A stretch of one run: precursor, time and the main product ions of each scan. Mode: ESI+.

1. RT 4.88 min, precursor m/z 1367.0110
(150.0038 4)
(161.8337 3)
(177.0557 3)
(181.0825 4)
(192.8097 3)
(217.0950 4)
(252.9569 4)
(285.0734 4)
(299.0041 4)
(340.0710 3)
(352.8325 4)
(431.2740 3)
(449.1701 3)
(465.0936 3)
(470.1031 4)
(471.1510 100)
(472.1564 25)
(473.1569 14)
(474.1899 4)
(493.1304 6)
(505.1651 3)
(572.0909 3)
(585.0933 3)
(636.0914 4)
(697.1470 3)
(797.5473 3)
(954.7468 3)
(1360.8994 4)

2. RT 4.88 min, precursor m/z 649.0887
(124.0779 20)
(187.8782 13)
(188.0638 15)
(197.0696 18)
(202.9097 15)
(215.9762 18)
(255.1362 15)
(257.1111 19)
(286.0256 18)
(289.1239 14)
(295.1176 13)
(319.0456 13)
(319.1202 18)
(319.2168 18)
(320.1770 19)
(321.1419 33)
(324.1602 17)
(344.0169 15)
(351.1519 100)
(351.2317 13)
(352.1443 20)
(388.1432 13)
(417.9212 13)
(419.1101 13)
(435.1223 12)
(469.1069 18)
(487.1097 24)
(531.9666 12)

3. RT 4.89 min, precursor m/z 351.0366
(103.0641 17)
(105.0660 15)
(122.0334 14)
(123.0381 24)
(131.0869 16)
(132.0546 16)
(137.0601 100)
(138.0657 15)
(147.0084 19)
(160.9159 18)
(160.9891 18)
(162.0008 17)
(163.0284 21)
(177.0371 18)
(187.0374 21)
(193.0225 17)
(196.2211 15)
(199.0442 23)
(203.0684 15)
(205.0215 21)
(205.0597 29)
(206.0516 15)
(209.0047 24)
(223.0708 18)
(224.0707 22)
(227.1558 23)
(237.0461 18)
(248.1620 15)

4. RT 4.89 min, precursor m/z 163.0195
(103.0551 100)
(103.1377 7)
(120.1020 26)
(122.0862 27)
(123.0469 21)
(130.0360 18)
(131.0474 43)
(132.0546 33)
(135.0955 23)
(145.0819 29)

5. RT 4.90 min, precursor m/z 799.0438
(149.0230 17)
(163.0665 14)
(182.0560 14)
(235.0982 22)
(257.0344 22)
(262.0984 17)
(273.0948 14)
(285.0796 30)
(285.1039 17)
(311.8978 14)
(320.7007 14)
(346.0056 18)
(351.1552 100)
(352.1613 49)
(353.1502 15)
(390.0589 19)
(403.1536 19)
(410.1053 20)
(469.1757 16)
(469.3438 15)
(471.1577 61)
(471.2213 15)
(472.1580 22)
(473.1285 16)
(505.7556 18)
(506.1674 15)
(519.5491 20)
(537.4015 18)

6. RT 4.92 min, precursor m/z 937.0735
(203.0686 32)
(243.8822 26)
(266.0758 23)
(281.9940 32)
(285.0705 28)
(302.8434 20)
(319.1772 24)
(351.1670 23)
(352.1666 24)
(358.0068 21)
(427.0932 25)
(430.1877 24)
(443.1635 34)
(444.0648 27)
(477.0679 29)
(478.8431 36)
(489.1840 20)
(493.1286 24)
(543.0083 20)
(544.8140 24)
(549.2101 92)
(550.2061 27)
(568.0804 27)
(609.2303 100)
(611.2374 55)
(656.8844 21)
(749.9421 23)
(803.3022 32)

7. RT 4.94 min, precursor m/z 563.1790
(133.9714 3)
(154.1642 20)
(165.9179 20)
(167.1199 29)
(183.1024 16)
(220.9271 19)
(235.1263 29)
(250.1761 24)
(269.2083 23)
(270.9025 8)
(304.8906 28)
(327.1055 20)
(335.8746 27)
(352.8105 13)
(369.2368 22)
(373.1941 24)
(377.2035 18)
(394.9211 22)
(395.9699 16)
(406.0211 29)
(427.4843 3)
(435.1020 13)
(494.1284 10)
(495.0667 31)
(507.2972 24)
(561.3622 100)
(561.4119 50)

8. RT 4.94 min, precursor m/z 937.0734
(156.9917 36)
(197.0698 41)
(245.1210 49)
(249.7733 46)
(294.8342 38)
(321.1789 53)
(351.1712 34)
(369.1527 37)
(395.0952 42)
(423.5062 37)
(471.1658 39)
(476.1644 32)
(489.1870 44)
(490.1855 29)
(494.1593 30)
(524.1601 34)
(566.0997 35)
(579.1060 30)
(588.3624 42)
(609.2149 100)
(609.9137 28)
(611.2563 46)
(617.7490 29)
(687.0490 30)
(698.6633 45)
(702.3560 35)
(734.9265 40)
(754.8669 31)

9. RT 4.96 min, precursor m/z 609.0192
(95.0844 39)
(135.0078 50)
(161.0904 43)
(166.0975 39)
(173.0901 48)
(186.1556 31)
(205.1217 39)
(254.9300 29)
(274.9171 35)
(280.0692 38)
(280.9059 35)
(282.1381 43)
(287.0873 35)
(309.1417 37)
(341.0228 33)
(360.2363 29)
(367.1498 100)
(390.7990 34)
(399.2005 40)
(409.1434 48)
(427.1661 35)
(428.1473 42)
(428.1885 29)
(489.1857 39)
(521.2255 35)
(550.1923 33)
(558.1254 35)
(565.9200 37)

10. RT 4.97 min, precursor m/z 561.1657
(116.0366 91)
(136.9783 65)
(158.9830 87)
(186.9657 93)
(197.1509 11)
(220.9332 72)
(245.1367 91)
(302.2028 61)
(310.9114 100)
(311.0378 54)
(356.3748 78)
(390.2523 80)
(395.4832 91)
(406.0414 46)
(451.8667 39)
(454.1245 67)
(461.0342 93)
(474.1993 52)
(503.1862 96)
(541.3175 48)
(543.1111 20)
(556.2463 41)
(556.7862 20)

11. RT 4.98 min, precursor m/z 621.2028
(135.0033 79)
(206.2608 67)
(211.0243 62)
(238.9843 48)
(245.1463 90)
(331.1391 81)
(363.2346 69)
(366.9652 40)
(371.9921 58)
(372.8602 58)
(384.8144 44)
(395.0680 81)
(405.8773 65)
(410.3080 52)
(418.8340 58)
(429.2644 83)
(434.3307 44)
(437.8843 100)
(496.4056 83)
(508.7737 83)
(530.4265 96)
(556.9744 79)
(582.3153 52)
(583.8628 40)
(594.7614 38)
(609.1282 58)
(609.7031 60)
(616.1876 44)

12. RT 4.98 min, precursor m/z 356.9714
(137.0250 18)
(137.0623 18)
(147.0378 18)
(148.0505 24)
(159.8677 20)
(167.0506 24)
(197.0589 18)
(199.0700 35)
(202.9243 23)
(213.0545 18)
(239.0286 23)
(240.0500 28)
(241.0506 46)
(267.0573 19)
(269.0468 31)
(270.0441 24)
(270.0878 18)
(271.0579 19)
(286.0734 22)
(299.0618 25)
(300.0657 18)
(300.0898 19)
(325.0652 23)
(326.0694 19)
(327.0479 100)
(328.0574 26)
(342.0866 19)
(343.0753 39)

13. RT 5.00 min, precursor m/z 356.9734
(137.0261 26)
(148.0536 39)
(149.0529 21)
(163.0386 11)
(168.0543 12)
(195.0281 14)
(197.0593 14)
(213.0548 10)
(214.0564 9)
(215.0768 9)
(225.1839 10)
(226.0629 15)
(240.0411 20)
(240.9204 9)
(241.0464 26)
(242.0553 10)
(266.0590 28)
(268.0333 23)
(268.0703 11)
(269.0446 28)
(271.0608 25)
(272.0637 12)
(297.0840 9)
(299.0531 10)
(325.0716 33)
(327.0522 100)
(328.0562 20)
(342.0746 16)

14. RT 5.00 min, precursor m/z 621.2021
(218.9086 67)
(221.8098 55)
(226.9585 72)
(242.8922 100)
(273.1678 81)
(292.2294 83)
(297.2178 64)
(298.8947 57)
(309.0755 71)
(331.2043 72)
(379.1818 55)
(386.0256 53)
(388.1127 57)
(401.0600 57)
(402.0610 67)
(424.2976 71)
(453.1159 59)
(501.4701 41)
(515.0013 59)
(520.1586 69)
(537.4167 67)
(545.0287 47)
(552.0955 67)
(559.9799 76)
(587.5234 53)
(600.3722 48)
(602.3196 47)
(615.2739 66)

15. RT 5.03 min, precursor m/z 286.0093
(96.9820 21)
(105.0338 100)
(122.0592 31)
(134.0958 15)
(141.0684 24)
(167.0298 22)
(170.0996 16)
(187.0772 23)
(233.0766 17)
(234.9551 13)
(268.2556 15)

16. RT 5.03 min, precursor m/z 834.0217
(105.0345 5)
(131.0855 2)
(133.1043 2)
(144.0419 3)
(147.0822 2)
(180.0946 2)
(183.1239 2)
(213.1307 2)
(235.1109 2)
(237.1245 2)
(241.1156 2)
(269.1581 3)
(290.0840 4)
(308.0880 100)
(309.0923 16)
(310.0900 2)
(339.1405 2)
(369.1433 2)
(409.1574 5)
(427.1729 7)
(505.2214 2)
(549.2081 43)
(550.2109 15)
(551.2123 4)
(609.1436 2)

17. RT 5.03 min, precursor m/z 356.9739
(105.0356 24)
(133.0286 30)
(136.8758 27)
(137.0248 26)
(137.0585 25)
(147.0472 27)
(148.0513 88)
(149.0609 31)
(157.0674 45)
(162.0263 25)
(203.0970 28)
(210.0393 25)
(221.0439 41)
(227.0751 27)
(239.0370 29)
(239.7969 27)
(240.0385 44)
(241.0518 35)
(268.0374 46)
(269.0422 63)
(272.0666 25)
(299.0536 58)
(311.0376 27)
(325.0763 47)
(327.0461 100)
(327.0980 25)
(328.0545 54)
(342.0799 83)

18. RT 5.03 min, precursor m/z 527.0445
(105.0332 10)
(108.9635 6)
(123.0824 8)
(133.0693 7)
(136.0806 6)
(157.1035 9)
(165.0707 5)
(167.0890 7)
(169.1025 12)
(170.0840 6)
(171.0768 6)
(175.1200 6)
(178.0928 6)
(183.1185 7)
(197.0983 7)
(211.1138 7)
(221.1274 7)
(223.1117 7)
(226.1314 5)
(235.1539 6)
(239.1060 6)
(241.1274 6)
(249.1320 7)
(259.1332 7)
(294.0077 9)
(342.2697 6)
(430.1773 100)
(431.1855 12)

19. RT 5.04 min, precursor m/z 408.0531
(104.0531 41)
(105.0219 27)
(108.0451 22)
(122.9831 23)
(136.0415 54)
(138.0519 34)
(147.9876 19)
(159.0101 60)
(160.0056 47)
(164.0059 19)
(164.0410 21)
(165.0449 20)
(177.0240 53)
(178.0185 40)
(179.0223 20)
(195.1461 44)
(197.0474 24)
(199.0697 25)
(214.0389 40)
(260.1278 100)
(261.1274 36)
(278.0493 29)
(280.0572 20)
(296.0588 24)
(314.0712 22)
(323.2259 22)
(346.0468 20)
(361.9796 20)

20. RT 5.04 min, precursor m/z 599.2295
(102.0625 19)
(117.0936 100)
(157.1189 16)
(158.8349 27)
(159.0131 24)
(175.1358 29)
(175.1568 35)
(231.9719 33)
(240.1823 10)
(268.1675 46)
(307.9529 26)
(309.9680 34)
(315.0802 28)
(335.3641 29)
(416.0846 24)
(430.1797 60)
(431.1850 31)
(431.5224 11)
(432.1773 56)
(433.1695 36)
(448.2437 12)
(452.1546 40)
(462.1243 32)
(469.2884 29)
(497.1679 25)
(515.1677 29)
(531.1273 26)
(532.2379 22)

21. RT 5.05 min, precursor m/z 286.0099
(105.0334 100)
(105.0702 3)
(108.0822 11)
(118.0648 9)
(119.0456 27)
(120.0563 9)
(122.0565 33)
(131.0480 5)
(135.0007 9)
(155.0798 9)
(155.9733 10)
(171.1342 14)
(188.0393 10)
(193.9944 11)
(195.0826 13)
(200.0396 7)
(216.1080 12)
(228.1109 13)

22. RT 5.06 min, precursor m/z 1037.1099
(430.1766 100)
(431.1793 27)
(432.1750 7)
(433.1757 2)
(530.2284 52)
(531.2305 16)
(532.2289 3)

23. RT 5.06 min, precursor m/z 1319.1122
(104.0531 9)
(122.0609 2)
(195.1488 3)
(226.1218 2)
(240.0977 2)
(243.1507 11)
(244.1543 3)
(260.1282 9)
(261.1316 2)
(271.1450 27)
(272.1479 3)
(277.1530 24)
(278.1562 7)
(286.1037 7)
(308.0927 2)
(327.1562 2)
(360.1925 11)
(361.1943 4)
(408.1948 100)
(409.1976 24)
(410.1958 8)
(411.2029 3)

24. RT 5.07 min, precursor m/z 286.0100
(102.0102 12)
(103.0601 8)
(104.0475 10)
(105.0330 100)
(105.0599 10)
(106.0379 7)
(107.8816 5)
(115.0523 9)
(118.0648 9)
(119.0487 8)
(119.0921 9)
(122.0576 14)
(123.0624 8)
(126.0253 7)
(158.0706 11)
(161.0296 3)
(169.0472 6)
(178.0741 3)
(183.0887 7)
(191.0533 7)
(202.0261 8)
(211.0990 11)
(220.0417 7)
(221.0157 7)
(257.0983 9)
(270.1035 8)

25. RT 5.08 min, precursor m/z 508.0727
(95.0855 6)
(104.0529 35)
(106.0476 3)
(112.1128 11)
(136.0394 22)
(137.0429 5)
(138.0552 16)
(164.0345 9)
(166.1227 3)
(167.1150 6)
(195.1479 34)
(196.1498 5)
(223.1407 6)
(226.1260 5)
(230.1143 3)
(242.1159 5)
(243.1516 33)
(244.1572 4)
(260.1277 100)
(261.1309 18)
(271.1461 15)
(272.1519 4)
(277.1534 27)
(278.1572 7)
(343.1620 3)
(360.1912 28)
(361.1931 8)
(408.1954 5)

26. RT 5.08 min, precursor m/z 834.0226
(105.0326 5)
(144.0437 4)
(171.0817 2)
(173.0975 2)
(187.0720 2)
(213.1318 2)
(227.1490 2)
(233.0824 2)
(248.1194 2)
(253.1559 2)
(267.1407 2)
(279.1336 3)
(290.0771 4)
(308.0886 100)
(309.0919 25)
(309.1464 3)
(310.0954 6)
(310.1394 2)
(349.1373 2)
(367.1514 3)
(427.1718 7)
(428.1714 3)
(489.1821 4)
(549.2079 33)
(550.2093 14)
(551.2123 4)
(609.1480 2)

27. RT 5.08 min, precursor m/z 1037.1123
(430.1762 100)
(431.1797 22)
(432.1772 9)
(530.2277 47)
(531.2300 15)
(532.2308 5)

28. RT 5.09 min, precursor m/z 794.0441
(105.0348 100)
(119.0899 28)
(122.0676 24)
(128.9512 18)
(159.0793 18)
(194.1052 18)
(201.1304 33)
(205.1109 22)
(209.0929 17)
(218.1138 17)
(223.1149 19)
(240.1010 45)
(241.1054 36)
(246.1470 17)
(253.1549 18)
(277.1535 17)
(281.1557 20)
(282.1598 19)
(286.1036 21)
(286.1501 17)
(299.1568 31)
(309.1491 19)
(340.8201 17)
(408.1917 26)
(430.1720 24)
(431.1842 20)
(470.1136 23)
(472.1133 25)

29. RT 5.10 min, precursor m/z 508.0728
(95.0855 7)
(104.0533 34)
(105.0566 4)
(106.0499 5)
(112.1112 10)
(123.0784 4)
(136.0395 35)
(138.0550 19)
(139.0593 5)
(164.0335 9)
(167.1193 5)
(195.1490 26)
(196.1523 6)
(223.1491 5)
(226.1229 4)
(243.1527 30)
(244.1568 6)
(260.1276 100)
(261.1312 27)
(271.1453 15)
(272.1470 5)
(277.1531 38)
(278.1595 4)
(342.1738 5)
(360.1906 33)
(361.1942 7)
(505.3289 4)
(506.3246 4)

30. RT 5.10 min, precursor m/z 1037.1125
(227.9396 3)
(251.1433 3)
(299.1367 4)
(308.0876 5)
(327.1547 3)
(362.4189 4)
(371.0823 3)
(384.0215 3)
(414.0975 3)
(416.9943 3)
(419.4690 3)
(426.0492 3)
(430.0021 4)
(430.0392 3)
(430.1764 100)
(431.1796 22)
(432.1761 7)
(433.1595 4)
(474.1693 3)
(474.2118 4)
(487.0880 4)
(530.0360 4)
(530.2257 56)
(530.5310 3)
(531.2296 11)
(532.2342 4)
(751.2673 3)
(983.2830 3)

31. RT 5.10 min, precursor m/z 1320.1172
(122.0643 26)
(159.0029 20)
(211.1107 21)
(219.8958 20)
(224.7925 19)
(243.1529 25)
(260.1294 63)
(268.0990 21)
(277.1487 44)
(279.1537 23)
(308.0865 28)
(360.1875 21)
(406.4702 24)
(408.1884 100)
(409.2029 33)
(430.1747 22)
(530.2300 46)
(530.2743 23)
(531.2202 21)
(549.2014 23)
(550.1953 30)
(609.1517 21)
(744.1977 23)
(873.6545 20)
(940.3563 23)
(955.4301 19)
(1203.1573 28)
(1259.3020 20)

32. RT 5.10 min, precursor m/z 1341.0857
(308.0992 27)
(309.0889 19)
(408.1773 24)
(427.1632 29)
(430.1716 100)
(431.1765 20)
(431.8282 19)
(432.1598 23)
(432.1969 20)
(433.1900 27)
(433.2194 27)
(435.4422 26)
(446.7784 22)
(459.8678 23)
(461.0380 25)
(474.1685 34)
(484.3596 19)
(500.4304 22)
(530.2331 81)
(531.2252 28)
(533.2437 19)
(549.2316 19)
(550.2208 26)
(728.0844 19)
(769.7360 19)
(842.0551 19)
(978.8694 19)
(1087.3198 19)

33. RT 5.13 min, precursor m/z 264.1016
(97.1114 45)
(163.1152 57)
(165.0705 62)
(170.9677 49)
(180.0771 56)
(183.0889 44)
(206.0891 100)
(207.0989 46)
(217.0806 31)
(219.0968 29)
(227.0932 35)
(234.0743 45)
(238.1417 40)
(262.0914 42)

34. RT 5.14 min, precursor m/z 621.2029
(158.9653 65)
(181.0397 72)
(196.0818 58)
(206.9956 90)
(211.0181 57)
(226.9131 62)
(232.0354 80)
(248.1496 93)
(261.9526 53)
(277.8882 65)
(289.9941 85)
(317.1572 93)
(331.2217 53)
(335.0359 43)
(345.2030 83)
(364.2854 83)
(410.1540 60)
(414.7903 62)
(478.0856 43)
(497.1676 80)
(511.2088 50)
(543.1196 45)
(545.5017 57)
(551.1221 77)
(577.1244 47)
(603.8336 60)
(613.1469 63)
(619.3845 100)

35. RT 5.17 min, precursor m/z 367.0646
(106.0557 7)
(110.9900 4)
(117.0699 6)
(123.0293 5)
(126.1505 5)
(127.9158 7)
(130.9727 3)
(134.1372 5)
(143.0509 6)
(147.1243 5)
(158.1006 7)
(164.1306 5)
(171.0440 73)
(172.0472 5)
(173.0479 5)
(181.9889 4)
(189.8228 3)
(190.0807 5)
(195.0547 5)
(206.0916 4)
(222.0465 4)
(222.1118 5)
(226.8740 7)
(227.1070 100)
(228.1099 34)
(293.0628 4)
(297.1588 3)
(323.2291 4)

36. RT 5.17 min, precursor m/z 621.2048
(124.0779 67)
(163.0741 59)
(226.9579 51)
(255.9284 30)
(262.8589 34)
(280.8687 43)
(331.2107 37)
(339.8345 56)
(345.0623 41)
(368.9496 38)
(380.0262 34)
(389.1609 51)
(410.0086 32)
(442.2336 19)
(486.7670 69)
(497.0121 49)
(512.4963 28)
(537.3462 54)
(546.8689 32)
(554.7067 50)
(573.1349 53)
(580.9890 39)
(590.7296 19)
(598.2220 33)
(603.2326 37)
(614.8973 29)
(618.3865 26)
(619.4032 100)

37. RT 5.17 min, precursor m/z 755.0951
(107.9684 46)
(181.0798 38)
(195.0908 33)
(208.9271 38)
(227.1066 39)
(274.0791 48)
(276.8373 37)
(283.8351 39)
(295.8702 49)
(383.8302 36)
(389.1680 100)
(390.1708 76)
(391.1170 49)
(430.1793 46)
(437.1921 36)
(438.8333 36)
(439.1294 36)
(456.7656 44)
(505.1695 34)
(506.7856 41)
(538.3986 34)
(540.8813 37)
(559.0087 62)
(566.1416 39)
(574.8027 49)
(652.0674 40)
(657.1136 32)
(711.3824 32)

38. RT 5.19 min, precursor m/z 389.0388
(115.0459 17)
(143.0466 18)
(149.0240 21)
(151.1541 11)
(157.0663 16)
(163.0694 36)
(164.0797 12)
(171.0434 59)
(172.0528 19)
(175.0434 16)
(181.0879 15)
(185.0599 19)
(191.0423 18)
(206.9555 9)
(213.2443 18)
(215.1055 18)
(227.1063 100)
(228.1062 18)
(229.1113 13)
(231.0995 10)
(232.9883 15)
(264.8791 12)
(305.0501 10)
(328.2545 19)
(329.2361 19)
(344.1387 7)
(344.8369 8)

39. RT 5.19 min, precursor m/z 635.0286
(95.0959 24)
(117.0582 29)
(125.0954 25)
(128.0600 23)
(129.0665 30)
(130.0668 24)
(132.0731 31)
(143.0752 52)
(144.0864 24)
(146.0601 24)
(156.0906 28)
(159.0916 96)
(175.1383 23)
(188.0671 100)
(189.0692 23)
(199.0849 23)
(206.0860 31)
(215.0792 24)
(217.0936 29)
(273.1080 24)
(323.2292 30)
(400.2464 25)
(403.1599 40)
(405.1668 24)
(414.1557 24)
(428.1920 31)
(431.1522 37)
(486.4071 36)

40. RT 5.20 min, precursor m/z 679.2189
(110.8622 69)
(199.0976 93)
(230.0991 65)
(237.0064 49)
(247.0440 55)
(300.8723 51)
(318.8536 69)
(326.0514 60)
(341.0296 55)
(354.9180 69)
(354.9630 60)
(361.9415 100)
(365.9738 71)
(383.0002 78)
(387.1400 85)
(388.2334 69)
(404.0900 58)
(411.1420 75)
(441.0919 62)
(475.8036 51)
(532.9218 85)
(534.9776 76)
(550.8043 53)
(553.7885 56)
(566.1039 53)
(575.0892 64)
(648.8342 82)
(653.7458 51)

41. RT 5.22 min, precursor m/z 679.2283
(171.0041 65)
(225.1179 81)
(246.0223 59)
(343.9322 57)
(347.1138 63)
(365.1406 72)
(372.1796 80)
(375.8285 69)
(378.0697 83)
(433.2148 87)
(437.1832 74)
(443.0212 72)
(443.8426 100)
(467.8449 83)
(468.7322 100)
(494.8451 69)
(514.2193 63)
(527.2721 85)
(529.9902 80)
(561.2089 74)
(573.1248 76)
(574.2164 91)
(574.9654 59)
(620.2245 69)
(621.1171 65)
(643.2144 70)
(648.6165 72)
(676.3027 65)

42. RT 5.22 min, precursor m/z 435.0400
(131.0457 43)
(131.0867 47)
(132.0387 38)
(132.0730 23)
(143.0753 35)
(147.0786 37)
(158.0607 24)
(159.0678 72)
(161.8515 20)
(162.9497 28)
(173.0794 32)
(174.0894 100)
(175.0922 34)
(199.1005 27)
(203.1168 32)
(206.0889 27)
(259.0584 30)
(295.0733 35)
(295.1075 36)
(299.1350 43)
(304.9599 41)
(322.1711 26)
(373.2362 23)
(376.1411 23)
(384.1815 35)
(412.0911 33)
(419.2122 24)
(432.1964 29)

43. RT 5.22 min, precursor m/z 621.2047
(128.9558 100)
(156.9442 41)
(187.1452 46)
(218.9848 55)
(231.1692 45)
(233.0704 41)
(273.1805 48)
(291.0155 39)
(303.8730 48)
(347.0025 70)
(369.0187 54)
(375.9597 42)
(399.1762 65)
(405.3274 39)
(422.8673 59)
(427.9904 42)
(451.8705 55)
(454.2173 41)
(455.8859 49)
(516.1257 49)
(537.3881 65)
(540.0582 54)
(559.1362 42)
(565.1385 48)
(568.0616 75)
(573.1587 48)
(592.2403 46)
(619.4248 100)

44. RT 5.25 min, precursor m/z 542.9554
(155.9807 56)
(168.9800 65)
(181.0772 63)
(200.1324 75)
(226.9400 56)
(227.1259 77)
(245.0211 69)
(264.0409 62)
(268.1347 94)
(280.1055 85)
(291.0765 92)
(294.8715 73)
(326.9937 63)
(350.0678 71)
(370.3426 75)
(402.2278 58)
(409.1750 65)
(410.8878 79)
(414.6929 71)
(433.2105 100)
(433.9897 85)
(451.4896 92)
(479.9019 98)
(483.1469 69)
(510.9027 69)
(520.0667 77)
(528.1268 65)
(539.3922 58)

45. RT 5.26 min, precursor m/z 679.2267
(123.0735 66)
(149.0182 58)
(219.9046 61)
(249.1004 61)
(265.8713 73)
(271.1578 60)
(282.2782 76)
(286.8778 71)
(313.1927 73)
(314.9069 69)
(315.7622 56)
(329.1747 52)
(353.2103 100)
(388.8807 69)
(429.2718 61)
(438.2083 60)
(459.1509 63)
(550.1600 60)
(551.5754 55)
(573.0959 56)
(592.4871 60)
(597.1129 71)
(619.6841 84)
(627.8810 74)
(659.6826 55)
(662.4305 55)
(670.1160 53)
(675.6046 55)

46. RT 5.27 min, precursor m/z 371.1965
(110.1028 21)
(119.0943 15)
(121.0658 17)
(152.9334 21)
(162.0667 14)
(172.0910 8)
(176.1564 22)
(197.1115 19)
(203.8691 15)
(208.7805 25)
(211.2031 16)
(212.8695 14)
(223.8445 14)
(230.2440 18)
(240.8921 17)
(241.0589 19)
(243.0499 22)
(256.9229 16)
(268.2610 100)
(269.2710 31)
(282.2648 7)
(288.0353 23)
(290.7404 16)
(346.0613 15)
(353.1691 13)

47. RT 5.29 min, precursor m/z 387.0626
(103.0558 8)
(112.9232 10)
(115.0609 11)
(116.0493 15)
(124.0868 10)
(135.0591 9)
(141.0907 100)
(147.0616 8)
(157.0015 10)
(163.0539 9)
(164.0542 12)
(171.0535 15)
(174.1362 14)
(175.0066 8)
(175.0251 9)
(187.0907 8)
(191.0512 23)
(192.0535 9)
(219.1114 9)
(227.1004 10)
(230.1052 9)
(243.0996 10)
(247.1160 10)
(248.1120 10)
(317.8381 12)
(326.2204 9)
(329.1170 10)
(385.2823 9)

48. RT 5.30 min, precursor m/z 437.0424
(175.1067 52)
(192.2271 42)
(219.7423 63)
(248.8555 63)
(259.0904 47)
(271.1546 52)
(277.0759 52)
(303.1206 100)
(315.2037 63)
(359.9035 55)
(365.7265 42)
(387.3164 16)

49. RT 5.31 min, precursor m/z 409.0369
(99.0905 31)
(117.9773 4)
(163.0736 100)
(174.0286 27)
(214.0618 46)
(309.2184 37)
(317.2317 32)
(324.2105 13)
(324.2392 37)
(365.2243 27)
(398.0040 37)

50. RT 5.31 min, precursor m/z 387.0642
(101.0576 13)
(135.0586 17)
(140.9643 16)
(141.0921 100)
(142.0940 48)
(143.0443 16)
(143.0776 13)
(146.0473 12)
(149.0403 28)
(163.0590 20)
(164.9451 11)
(168.9955 10)
(175.0119 16)
(187.1016 21)
(191.0488 47)
(191.9844 15)
(192.0522 19)
(193.0780 17)
(219.1380 15)
(242.1448 13)
(245.0118 13)
(247.1194 16)
(248.1089 11)
(248.8555 16)
(258.8822 11)
(278.2234 16)
(304.1541 11)
(342.9105 17)

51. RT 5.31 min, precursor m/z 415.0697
(104.0601 14)
(105.0694 14)
(106.0661 13)
(107.0813 12)
(108.1029 5)
(115.9786 8)
(117.0690 27)
(117.9395 11)
(119.0850 100)
(119.1378 2)
(120.8776 12)
(121.0652 22)
(121.0946 14)
(133.0606 5)
(133.1043 14)
(135.0054 9)
(135.0761 17)
(145.0964 11)
(151.0739 35)
(156.0901 13)
(167.0812 7)
(276.3344 5)
(289.1274 9)
(314.8575 7)
(317.8594 14)
(332.0953 14)
(413.2717 9)

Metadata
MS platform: maXis
Run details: run type: standard; method: Bruker maXis qTOF, positive ESI, C18 reversed phase LC-MS/MS
Study: NIH Natural Products Library
Accession: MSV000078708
